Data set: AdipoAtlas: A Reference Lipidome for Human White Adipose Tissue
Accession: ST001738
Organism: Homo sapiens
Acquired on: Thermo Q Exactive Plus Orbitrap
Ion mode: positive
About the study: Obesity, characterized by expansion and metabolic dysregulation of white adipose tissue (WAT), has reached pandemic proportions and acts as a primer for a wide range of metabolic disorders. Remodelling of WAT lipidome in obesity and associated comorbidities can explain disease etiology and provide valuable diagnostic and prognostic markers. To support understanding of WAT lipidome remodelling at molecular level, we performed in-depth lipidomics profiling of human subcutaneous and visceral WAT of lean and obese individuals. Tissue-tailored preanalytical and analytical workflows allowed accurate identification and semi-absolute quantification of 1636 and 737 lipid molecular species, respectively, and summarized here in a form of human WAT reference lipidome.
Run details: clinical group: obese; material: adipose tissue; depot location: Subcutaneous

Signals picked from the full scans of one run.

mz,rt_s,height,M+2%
817.711,982,1.3e7,-
838.640,983,4.9e6,-
141.000,984,8.5e6,-
103.956,984,2.5e6,-
214.085,985,2.1e6,-
144.982,986,8.7e6,-
141.000,988,8.1e6,-
214.085,988,2.3e6,-
100.076,989,4.5e6,-
158.027,992,2.5e7,-
144.982,992,9.7e6,-
778.692,992,2.2e6,-
214.084,993,2.3e6,-
158.027,994,2.6e7,-
141.000,994,8.2e6,-
100.076,994,4.7e6,-
214.095,994,2.2e6,-
118.087,995,2.3e6,-
149.023,998,2.6e6,-
100.076,999,4.3e6,-
158.027,999,2.5e7,-
141.000,999,8.5e6,-
845.662,1000,2.8e6,-
840.707,1000,4.2e6,-
149.023,1002,2.5e6,-
861.636,1002,2.1e6,-
103.956,1002,2.2e6,-
158.027,1003,2.7e7,-
141.000,1003,8.2e6,-
215.089,1003,2.6e6,-
146.980,1005,4.6e6,-
199.189,1005,2.1e6,-
866.723,1006,2.9e6,-
214.095,1006,2.2e6,-
100.076,1007,4.5e6,-
199.189,1007,2.2e6,-
214.085,1007,2.8e6,-
863.652,1008,7.2e6,-
804.707,1008,2.4e6,-
842.723,1008,1.9e7,19
847.678,1009,1.0e7,17
103.132,1010,1.1e7,-
141.000,1010,8.0e6,-
864.656,1010,4.0e6,-
158.027,1010,2.6e7,-
198.185,1010,1.6e7,-
677.551,1012,5.1e6,-
214.095,1013,2.1e6,-
672.596,1013,8.9e6,9
141.000,1013,8.2e6,-
678.554,1013,2.3e6,5
212.074,1013,2.2e6,-
149.023,1014,2.8e6,-
149.023,1017,2.4e6,-
889.668,1019,5.1e6,19
118.087,1019,2.1e6,-
873.694,1019,8.3e6,20
141.000,1020,7.9e6,-
146.981,1020,3.2e6,-
158.027,1021,2.6e7,-
214.084,1021,2.9e6,-
144.982,1021,9.0e6,-
761.605,1022,3.8e6,-
103.956,1022,2.4e6,-
745.631,1023,7.5e6,14
740.676,1024,3.1e7,13
144.982,1024,8.9e6,-
149.023,1025,2.5e6,-
158.027,1028,2.5e7,-
787.621,1028,8.4e6,-
141.000,1028,8.0e6,-
771.647,1029,1.8e7,16
892.738,1031,4.4e6,-
144.982,1032,8.6e6,-
159.011,1032,2.0e6,-
214.084,1033,2.1e6,-
766.692,1034,1.0e8,15
214.095,1034,2.0e6,-
158.027,1035,2.8e7,-
198.185,1035,1.5e7,-
141.000,1035,8.6e6,-
214.085,1035,2.5e6,-
103.956,1038,2.3e6,-
918.754,1039,4.4e6,25
159.011,1041,2.3e6,-
103.132,1042,9.7e6,-
158.027,1043,2.5e7,-
813.636,1043,7.8e6,-
144.982,1046,8.2e6,-
214.084,1047,2.3e6,-
830.723,1047,3.3e6,23
198.185,1048,1.5e7,-
158.027,1049,2.6e7,-
141.000,1049,8.0e6,-
899.709,1049,4.5e6,-
892.796,1049,2.2e6,-
149.023,1049,2.2e6,-
100.076,1050,4.5e6,-
144.982,1050,7.8e6,-
149.023,1053,2.2e6,-
103.132,1053,9.5e6,-
214.085,1053,2.3e6,-
144.982,1055,7.8e6,-
214.084,1055,2.4e6,-
103.956,1055,2.2e6,-
918.811,1056,2.1e6,24
814.640,1057,4.3e6,-
158.027,1057,2.5e7,-
797.662,1058,1.9e7,18
214.095,1058,2.1e6,-
144.982,1059,7.7e6,-
868.738,1061,2.6e7,-
100.076,1062,4.3e6,-
146.980,1062,3.4e6,-
144.982,1064,7.2e6,-
100.076,1064,4.2e6,-
159.030,1064,2.1e6,-
869.742,1064,1.6e7,-
821.732,1065,9.7e6,-
846.754,1066,2.5e6,-
823.678,1067,2.7e7,-
839.652,1067,1.1e7,-
824.681,1068,1.5e7,-
100.076,1068,4.4e6,-
103.956,1069,2.2e6,-
198.185,1070,1.4e7,-
840.655,1070,6.1e6,-
144.982,1071,7.0e6,-
144.982,1074,7.1e6,-
100.076,1074,5.0e6,-
880.717,1076,2.6e6,-
103.132,1077,8.4e6,-
842.722,1077,6.4e6,-
856.738,1077,3.9e6,-
214.085,1077,2.1e6,-
215.089,1078,2.4e6,-
857.742,1079,2.3e6,-
158.027,1080,2.5e7,-
141.000,1080,7.6e6,-
945.773,1080,2.7e6,-
103.132,1082,8.7e6,-
158.027,1082,2.3e7,-
144.982,1082,7.3e6,-
918.754,1083,5.1e6,-
215.089,1083,2.6e6,-
944.769,1083,3.6e6,-
873.694,1085,4.1e6,-
214.084,1085,2.0e6,-
146.980,1086,3.6e6,-
214.095,1087,2.3e6,-
144.982,1088,7.9e6,-
754.692,1089,3.4e6,15
198.185,1089,1.4e7,-
158.027,1090,2.5e7,-
141.000,1090,8.2e6,-
144.982,1092,7.1e6,-
214.085,1092,2.2e6,-
100.076,1093,4.1e6,-
865.668,1093,9.4e6,-
849.694,1094,2.2e7,-
146.980,1094,3.4e6,-
872.770,1094,2.0e6,-
144.982,1094,7.6e6,-
149.023,1094,2.2e6,-
866.671,1096,5.5e6,-
214.084,1096,2.2e6,-
100.076,1096,4.5e6,-
851.700,1096,3.7e6,-
146.980,1096,3.5e6,-
780.707,1098,1.3e7,-
215.089,1098,2.5e6,-
216.085,1099,1.5e7,-
214.095,1099,2.1e6,-
100.076,1099,3.5e6,-
158.027,1101,2.5e7,-
100.076,1101,4.6e6,-
159.011,1102,2.6e6,-
158.027,1103,2.2e7,-
198.185,1103,1.4e7,-
144.982,1103,6.6e6,-
158.027,1105,2.5e7,-
215.089,1105,2.5e6,-
806.723,1108,2.0e7,-
808.729,1109,3.3e6,-
214.085,1109,2.2e6,-
100.076,1110,3.7e6,-
807.726,1111,1.1e7,-
215.089,1113,2.2e6,-
100.076,1116,4.2e6,-
198.185,1116,1.3e7,-
215.089,1116,2.2e6,-
141.000,1117,8.1e6,-
214.084,1118,2.6e6,-
103.132,1118,8.4e6,-
212.074,1119,2.2e6,-
925.725,1119,3.7e6,-
144.982,1120,6.8e6,-
141.000,1120,7.7e6,-
926.728,1121,2.5e6,-
198.185,1122,1.4e7,-
